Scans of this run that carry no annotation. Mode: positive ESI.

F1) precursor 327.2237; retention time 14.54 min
115.9610;787,
147.1314;644,
157.0134;588,
186.2189;1025,
239.8826;612,
247.2438;826,
282.2728;835,
295.1420;652,
325.2134;954,
327.2230;10000

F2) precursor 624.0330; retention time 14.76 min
393.9697;417,
413.9787;274,
415.9710;255,
455.9867;311,
475.9926;480,
477.9911;798,
540.0051;1499,
558.0146;573,
622.0283;10000,
624.0328;272

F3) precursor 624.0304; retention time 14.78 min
331.9519;272,
393.9704;411,
413.9767;214,
455.9855;330,
475.9948;323,
477.9876;655,
540.0057;1453,
541.0087;214,
558.0178;602,
622.0295;10000

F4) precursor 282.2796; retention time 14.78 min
95.0861;5269,
109.1008;4878,
133.1004;6255,
135.1180;10000,
142.0795;5322,
149.0246;6255,
163.1066;4778,
173.1369;5713,
185.1320;5171,
228.8941;5024

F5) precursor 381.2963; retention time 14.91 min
100.0742;7104,
110.0623;7012,
125.0957;7197,
131.0898;7290,
135.1247;6357,
214.2515;10000,
242.2782;6543,
270.3322;7759,
321.3249;6543,
339.2313;7759

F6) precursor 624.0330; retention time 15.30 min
289.9452;236,
393.9720;229,
413.9776;312,
455.9861;255,
475.9911;446,
477.9880;453,
540.0045;1234,
558.0128;468,
622.0285;10000,
624.0397;290

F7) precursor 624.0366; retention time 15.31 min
331.9539;236,
393.9676;268,
413.9772;213,
455.9880;385,
475.9925;581,
477.9883;490,
540.0062;1404,
558.0142;450,
622.0293;10000,
624.0342;201

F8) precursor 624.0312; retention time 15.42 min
331.9539;258,
393.9719;414,
415.9719;250,
455.9884;341,
475.9946;270,
477.9876;603,
540.0051;1313,
558.0147;514,
622.0279;10000,
624.0295;463

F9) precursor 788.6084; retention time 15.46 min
184.0735;10000,
185.0745;1702,
265.2483;1718,
326.2036;1144,
520.7549;1113,
601.1608;1129,
603.5103;1589,
605.5526;2878,
606.5733;1494,
788.6113;1510

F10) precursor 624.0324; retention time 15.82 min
331.9534;323,
393.9714;527,
413.9752;324,
415.9711;404,
455.9876;342,
475.9917;451,
477.9905;836,
540.0056;1667,
558.0165;604,
622.0291;10000

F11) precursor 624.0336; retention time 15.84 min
331.9524;203,
393.9708;528,
413.9764;264,
455.9868;305,
475.9953;298,
477.9890;703,
540.0052;1823,
558.0156;529,
622.0280;10000,
624.0312;229

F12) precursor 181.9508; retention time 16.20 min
97.9693;10000,
100.9316;1603,
113.9637;3206,
116.9502;1025,
121.0618;1124,
124.8973;1504,
130.0136;1025,
139.9683;1025,
141.9562;3042,
160.0569;1124

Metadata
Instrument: maXis
Study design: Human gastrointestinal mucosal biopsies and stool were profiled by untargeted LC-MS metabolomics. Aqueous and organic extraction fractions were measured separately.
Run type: blank
Method: aqueous extract, maXis
Project: Human dataset
Keywords: Human, Gastrointestinal tract
